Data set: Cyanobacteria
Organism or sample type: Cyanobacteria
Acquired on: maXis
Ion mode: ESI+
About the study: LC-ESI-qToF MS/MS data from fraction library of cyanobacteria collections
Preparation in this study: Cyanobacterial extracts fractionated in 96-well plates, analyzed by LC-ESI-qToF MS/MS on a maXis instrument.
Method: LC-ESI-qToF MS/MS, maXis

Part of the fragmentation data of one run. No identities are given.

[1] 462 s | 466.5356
112.0389 8
147.0793 10
172.1189 8
189.8811 10
214.0735 9
214.2570 18
283.1679 15
362.2205 8
423.3008 10
430.2343 8
437.1619 11
463.3001 15
464.3019 10
466.5350 100

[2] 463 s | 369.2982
188.1310 5
235.1308 4
273.2600 4
301.1318 5
301.1781 4
303.2276 4
320.9006 5
324.3312 5
325.2132 5
335.1947 4
339.2427 5
344.2577 5
352.2753 4
369.2988 100

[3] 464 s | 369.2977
133.0440 5
134.0464 4
185.0954 5
209.1227 5
217.0948 5
267.2391 5
307.1170 5
311.2064 5
312.2884 7
324.3262 5
350.2882 6
356.1849 5
367.2372 8
369.2977 100

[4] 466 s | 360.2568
112.0762 7
113.1369 5
122.0276 14
126.0964 5
135.0177 5
154.1206 4
239.2362 8
266.2444 4
273.0988 5
285.6884 4
297.0098 5
358.3053 4
358.3769 5
360.2567 100

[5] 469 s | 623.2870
219.0979 6
298.1074 5
492.2552 5
517.2520 8
533.2531 5
549.2454 6
551.2641 5
552.2725 6
561.2493 33
562.2527 13
563.2539 9
564.2617 5
621.4206 6
623.2828 100

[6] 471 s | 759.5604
133.1080 12
199.1120 11
268.1664 12
367.2442 11
373.2529 11
400.2155 12
576.4283 13
636.3593 58
637.3624 24
638.3745 12
713.8820 11
741.4727 17
757.4540 15
759.5557 100

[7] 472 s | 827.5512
219.0688 10
245.1531 12
273.1907 16
423.2428 11
497.3104 28
507.4077 11
522.4417 11
571.2954 9
586.4597 9
670.1957 10
823.5139 10
824.5206 21
825.5348 29
827.5505 100

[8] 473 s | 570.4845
213.1871 3
264.2318 10
296.2593 60
297.2649 12
341.2787 5
521.4291 25
522.4387 10
538.4576 6
552.4678 5
553.4569 100
554.4597 40
555.4599 5
567.3510 3
570.4830 60

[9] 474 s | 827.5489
200.0649 7
313.2701 6
314.2740 6
497.3056 10
508.4059 8
571.3038 6
572.3172 7
585.4437 9
592.4554 9
823.5231 9
824.5204 6
825.5347 52
825.7090 7
827.5469 100

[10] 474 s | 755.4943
109.0639 14
135.0801 13
273.1814 12
285.2416 54
286.2428 16
291.1956 44
292.1994 16
347.2160 12
365.2264 26
366.2389 11
575.4306 100
576.4282 45
577.4383 21
593.4427 29

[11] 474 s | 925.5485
349.0674 8
443.1776 7
450.2335 8
583.2549 14
589.3204 8
592.4667 13
593.4777 12
767.3608 17
768.3668 13
907.4654 8
922.0034 39
923.0219 19
924.0257 8
925.5452 100

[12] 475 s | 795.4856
185.0405 17
215.2111 10
285.2422 46
286.2477 13
315.1123 12
349.2404 19
541.2946 17
559.4316 42
560.4296 16
635.4474 16
749.4312 12
777.4861 11
793.4597 18
795.4855 100

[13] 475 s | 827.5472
97.0308 6
313.2771 8
338.2947 7
379.2439 12
469.2818 12
470.2686 8
497.3058 20
535.2946 8
598.3195 9
823.5233 8
824.3969 7
824.5246 11
825.5309 100
827.5445 92

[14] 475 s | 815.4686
285.2427 16
313.2716 14
333.2019 24
349.2538 10
413.2158 10
469.2771 39
479.3693 11
551.2842 13
779.4947 96
780.4993 60
781.4916 14
812.4759 14
813.5099 13
815.4687 100

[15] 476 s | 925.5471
186.0956 8
246.9512 7
286.9849 7
352.0480 7
562.4563 7
593.4607 7
631.3241 13
666.0521 8
767.3594 15
768.3720 7
921.4126 7
922.0092 50
923.0159 14
925.5502 100

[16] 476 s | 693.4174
151.0831 2
273.1772 3
285.2422 3
313.2690 3
355.2057 2
394.2328 2
465.2068 9
467.3701 2
469.2773 12
470.2781 3
492.3776 2
495.2617 2
510.3781 2
693.4180 100

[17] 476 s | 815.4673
285.2400 6
313.2754 7
314.2745 5
333.1990 8
469.2754 18
470.2739 11
479.3854 5
779.4908 49
780.4947 29
781.4908 8
811.4722 8
812.4935 5
813.5309 7
815.4692 100

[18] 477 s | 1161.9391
200.2003 6
255.1819 6
288.9228 5
343.1975 7
418.1930 6
422.2592 5
482.2776 7
592.3826 5
592.4650 100
593.4697 51
594.4688 11
637.2169 5
681.4359 6
1023.5436 6

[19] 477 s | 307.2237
122.1073 4
133.1060 6
209.0536 4
218.8630 5
258.8883 4
277.1118 4
281.1571 4
305.1564 39
305.2159 3
305.2491 4
307.2243 100

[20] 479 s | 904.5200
229.1453 2
275.1973 2
285.2422 7
286.2495 2
439.3391 5
457.3536 4
484.1908 2
577.4504 2
593.2805 11
594.2774 4
708.3381 13
709.3413 2
710.3410 2
904.5207 100

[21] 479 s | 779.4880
113.0654 11
187.1179 9
191.0547 9
313.2749 13
331.1830 9
469.2762 24
470.2861 27
551.2821 14
560.4268 10
621.4668 10
775.4611 26
776.4604 12
777.4763 10
779.4899 100

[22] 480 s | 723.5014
158.9626 10
159.1172 7
171.1165 10
189.1373 7
259.2059 15
275.1926 7
285.2400 52
333.2411 7
545.4427 7
559.4485 11
561.4516 100
562.4514 17
563.4567 14
669.4634 11

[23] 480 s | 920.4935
148.1147 13
149.0970 13
201.0772 13
275.1982 12
285.2447 17
288.9370 13
371.6588 12
467.3873 14
562.4528 20
724.3160 17
726.2924 16
767.3726 15
789.9822 12
920.4950 100

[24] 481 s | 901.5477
211.2055 25
285.2415 100
349.2340 16
439.3509 13
466.1807 15
479.3790 24
480.3641 13
519.4030 34
559.4333 18
577.4446 18
593.2728 32
594.2803 17
708.3435 26
721.4863 15

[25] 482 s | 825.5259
245.0737 6
257.2530 6
261.2219 6
313.2745 8
379.2477 7
469.2779 9
497.3068 13
498.3138 7
597.3266 6
598.3319 8
821.4979 20
822.5045 17
823.5168 32
825.5303 100

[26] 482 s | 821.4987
469.2731 17
495.2877 11
496.3359 11
497.3089 27
498.3045 11
641.4275 11
779.5135 10
780.4863 16
781.4866 16
817.4587 11
817.5923 19
818.4731 15
819.4788 24
821.5001 100

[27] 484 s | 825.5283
285.2432 3
379.2404 9
380.2576 3
469.2787 7
470.2733 3
597.3215 5
641.4378 4
667.3898 3
682.4147 3
727.4374 3
821.5033 11
822.4988 13
823.5133 33
825.5317 100

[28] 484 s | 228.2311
96.0810 8
97.0958 7
107.0837 8
118.9407 7
145.9342 7
161.9707 8
162.1365 9
163.9402 8
179.1491 9
181.1090 11
188.1618 7
188.9733 7
191.1401 7
228.2316 100

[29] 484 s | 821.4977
285.2463 17
313.2672 27
347.1871 15
349.2017 15
379.2466 24
469.2767 43
495.2996 15
497.3097 21
597.3255 22
775.4496 18
780.4972 24
817.4711 26
818.4707 22
821.4990 100

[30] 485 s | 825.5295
285.2421 3
379.2412 5
469.2764 8
470.2779 3
497.2985 3
498.3039 3
597.3187 3
697.3431 5
821.4952 9
821.5961 3
822.5035 6
823.5125 21
823.6755 4
825.5300 100

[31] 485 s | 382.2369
97.9858 9
114.1043 9
180.0928 7
183.1736 7
215.1327 9
248.0941 7
267.1259 7
300.9636 7
311.3159 7
321.2332 8
333.3080 8
343.1871 7
380.3658 10
382.2389 100

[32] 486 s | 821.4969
196.0701 14
313.2780 19
351.2135 13
379.2461 20
469.2715 42
497.3059 33
597.3145 14
737.4550 13
765.5475 17
781.4923 13
817.4702 23
818.4860 31
819.4877 25
821.4966 100

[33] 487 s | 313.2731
202.0630 10
208.1002 27
214.1007 25
215.0921 9
217.0803 10
223.1463 9
224.1142 10
236.0970 16
251.1183 100
252.1164 29
257.2460 10
260.1226 10
287.1170 10
303.2252 10

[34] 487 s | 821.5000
131.1008 30
339.2549 32
347.1970 31
350.1996 32
410.3382 43
469.2882 47
497.3076 66
498.3231 50
521.2394 51
567.2770 34
775.4492 36
806.5309 37
819.4879 71
821.5034 100

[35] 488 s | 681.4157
165.1676 4
184.0524 3
239.2373 4
271.0829 3
313.1650 3
313.2719 4
314.2809 3
425.1743 5
475.3174 4
479.2292 3
497.3098 8
505.3895 5
679.4642 3
681.4167 100

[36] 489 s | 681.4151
123.1188 3
205.1376 2
305.1582 3
313.2693 3
425.1797 8
497.3095 12
519.3636 2
535.2778 2
602.7385 2
609.3015 2
642.3921 3
661.4534 2
678.4854 3
681.4154 100

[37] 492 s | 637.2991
285.2411 4
479.3710 2
517.2615 2
518.2605 2
533.2574 2
534.2535 2
546.2610 4
547.2703 2
561.2480 44
562.2541 18
563.2643 7
573.2510 3
574.2524 2
637.3018 100

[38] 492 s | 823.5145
226.9534 12
263.2510 9
311.2542 11
349.2197 9
466.5370 12
469.2255 8
497.3154 10
498.3088 10
567.2822 11
735.4714 11
764.5259 10
819.4811 8
821.5008 35
823.5185 100

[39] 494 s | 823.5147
239.1141 9
349.2003 8
349.2310 11
497.3062 33
498.3114 12
566.2650 8
567.2730 21
568.2750 9
584.3437 8
763.5418 9
819.4819 14
820.4988 9
821.4968 65
823.5170 100

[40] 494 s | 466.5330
95.0831 8
140.1873 10
151.0834 8
162.0451 10
169.1001 7
185.0362 7
187.0062 7
244.2950 9
290.7964 7
362.2679 7
389.1893 10
463.2721 7
464.2395 8
466.5355 100

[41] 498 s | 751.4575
257.1935 14
441.2436 13
514.2645 10
569.3270 9
583.3450 11
584.3605 14
587.4700 17
591.4170 10
624.3835 13
625.3794 9
656.3705 9
667.5026 9
733.4551 9
751.4606 100

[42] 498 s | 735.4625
180.1624 9
275.2123 12
285.2424 26
286.2480 15
313.2704 15
333.2392 9
349.2338 9
441.2463 15
479.3845 11
536.2970 10
559.4354 15
560.4435 10
721.4911 9
735.4638 100

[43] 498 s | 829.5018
163.0828 10
255.1698 12
273.1877 14
313.2738 20
314.2814 11
469.2773 14
497.3062 11
519.2928 15
599.3340 11
603.4664 12
667.4382 11
825.5513 11
827.5499 70
829.5037 100

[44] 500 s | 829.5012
313.2736 18
347.2241 8
349.2352 10
469.2833 8
519.2867 9
551.2798 21
587.4670 14
604.4657 7
605.4847 10
825.4673 10
825.5328 9
826.5364 8
827.5475 91
829.5049 100

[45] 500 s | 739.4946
275.2059 26
285.2410 100
286.2441 14
349.2372 18
559.4315 35
560.4380 21
561.4413 25
577.4431 37
585.6053 15
721.4929 24
736.4484 13
737.4464 38
737.5217 15
737.5854 15

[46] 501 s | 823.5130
285.2390 13
333.2013 17
373.1061 15
383.2621 16
442.2500 14
469.2673 13
491.2707 16
497.3035 14
695.4167 13
725.4321 14
777.4771 16
783.5247 15
821.5058 24
823.5154 100

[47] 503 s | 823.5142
159.1155 13
239.2401 14
385.1882 16
469.2656 13
497.3080 29
665.3987 13
751.4432 14
765.4072 16
766.4114 14
779.4227 18
781.5081 12
819.4819 18
821.4986 42
823.5186 100

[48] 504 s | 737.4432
269.1762 11
285.2422 23
286.2461 9
479.3724 43
480.3730 11
497.3091 16
559.4388 10
560.4445 8
577.4429 6
579.4514 6
623.4103 7
721.4885 10
735.4672 7
737.4457 100

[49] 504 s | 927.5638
232.9977 12
293.3192 10
474.2552 10
533.2215 9
564.4702 11
577.2618 11
604.4582 10
631.3243 11
665.3806 11
747.5029 11
892.4516 11
893.4644 16
925.5460 16
927.5665 100

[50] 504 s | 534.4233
103.0560 6
167.0856 8
170.1158 6
305.1716 6
313.2881 6
387.3389 6
423.2334 6
491.3517 5
526.7816 6
531.3533 9
531.3949 9
532.3627 7
532.7897 5
534.4214 100

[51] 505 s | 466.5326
117.0839 8
137.0975 7
163.1156 7
183.0659 7
269.0901 6
278.1001 6
283.1928 8
324.1996 7
334.3038 7
341.0968 8
420.3365 7
445.3681 7
464.2695 9
466.5358 100

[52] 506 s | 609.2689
257.2479 12
271.1600 11
287.1101 11
296.1919 11
313.3058 13
328.2241 11
398.2373 12
485.2394 11
606.4820 100
606.7252 12
606.9193 17
607.3987 11
607.4828 90
609.2704 50

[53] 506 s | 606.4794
172.0989 5
200.9642 5
288.1224 7
311.2561 5
360.1844 6
381.1887 5
497.3190 5
532.2411 6
561.4669 8
562.4773 5
577.2476 6
594.9042 5
604.4116 8
606.4796 100

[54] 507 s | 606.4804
225.0757 9
255.1310 9
306.1659 8
317.1874 8
320.0568 8
350.1839 8
415.2525 8
433.2412 9
523.2706 8
540.2543 7
575.4076 9
587.4536 10
604.3228 8
606.4788 100

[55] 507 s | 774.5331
285.2436 42
286.2506 19
295.2014 25
333.2013 23
336.2120 21
349.2292 21
379.2173 19
469.2788 100
480.3775 21
533.4127 30
551.2828 70
643.0962 19
771.4800 37
772.4964 27

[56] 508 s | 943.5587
347.0913 6
349.2419 5
619.2512 6
631.3340 11
632.3300 11
703.3546 16
759.4111 11
855.4709 33
856.4660 15
857.4754 8
925.5494 8
926.5645 7
939.5157 6
943.5581 100

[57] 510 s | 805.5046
177.1349 13
233.1663 13
285.2422 13
398.7351 12
414.2400 13
437.1887 12
497.3111 30
498.3024 17
693.4092 14
715.3988 19
801.4473 13
802.4910 13
803.4824 16
805.5012 100

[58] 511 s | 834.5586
301.0845 14
313.2717 47
351.2480 22
425.1769 14
469.2871 14
497.3088 32
569.3467 14
603.4765 14
681.4175 100
682.4216 36
695.4339 14
793.4682 34
831.5057 15
834.5529 16

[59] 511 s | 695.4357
194.1208 3
203.0507 4
285.2422 3
424.8992 4
439.1992 6
440.2002 4
479.3719 4
494.3878 3
497.3037 8
517.3889 5
531.3989 5
660.5460 4
692.5216 3
695.4320 100

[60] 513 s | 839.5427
365.2307 8
425.1750 9
497.3086 22
503.2578 6
669.4124 6
681.4217 35
682.4223 17
683.4242 8
769.4631 6
775.4698 6
793.4629 17
794.4752 7
837.4918 10
839.5428 100
